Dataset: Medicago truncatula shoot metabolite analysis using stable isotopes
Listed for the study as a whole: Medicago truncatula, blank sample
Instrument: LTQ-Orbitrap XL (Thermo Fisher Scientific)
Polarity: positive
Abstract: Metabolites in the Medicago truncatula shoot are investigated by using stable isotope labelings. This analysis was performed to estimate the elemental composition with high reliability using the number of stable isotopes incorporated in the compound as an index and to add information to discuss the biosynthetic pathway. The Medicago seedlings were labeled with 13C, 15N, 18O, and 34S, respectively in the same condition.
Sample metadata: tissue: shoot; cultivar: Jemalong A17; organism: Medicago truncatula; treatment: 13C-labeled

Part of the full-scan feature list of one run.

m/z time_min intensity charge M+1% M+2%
995.823 5.89 1.9e5 - - -
768.710 5.89 1.9e5 - - -
188.620 5.89 1.8e5 - - -
577.059 5.89 1.8e5 - - -
188.632 5.89 1.8e5 - - -
188.617 5.89 1.8e5 - - -
188.614 5.89 1.7e5 - - -
1128.210 5.89 1.7e5 - - -
188.639 5.89 1.7e5 - - -
991.141 5.89 1.7e5 3 145 -
944.446 5.89 1.5e5 - - -
607.289 5.89 1.5e5 - - -
265.114 5.89 1.4e5 - - -
990.472 5.89 1.3e5 - - -
816.405 5.89 1.3e5 - - -
188.605 5.89 1.3e5 - - -
800.596 5.89 1.3e5 - - -
403.188 5.91 2.6e5 - - -
674.821 5.91 1.8e5 - - -
576.969 5.91 1.2e5 - - -
155.093 5.93 3.3e5 - - -
591.756 5.93 2.7e5 2 94 -
590.251 5.93 2.3e5 2 107 -
446.152 5.93 1.7e5 - - -
589.749 5.93 1.7e5 - - -
657.783 5.93 1.6e5 2 120 -
641.246 5.96 2.9e5 - - -
506.182 5.96 2.5e5 - - -
642.249 5.96 2.1e5 - - -
640.243 5.96 1.9e5 - - -
599.265 5.96 1.5e5 - - -
777.313 5.96 1.5e5 1 58 -
774.303 5.96 1.5e5 - - -
505.179 5.96 1.5e5 - - -
776.309 5.96 1.4e5 - - -
507.186 5.96 1.4e5 - - -
598.262 5.96 1.2e5 - - -
136.052 5.98 4.7e5 - - -
371.118 5.98 2.0e5 - - -
638.236 5.98 1.2e5 - - -
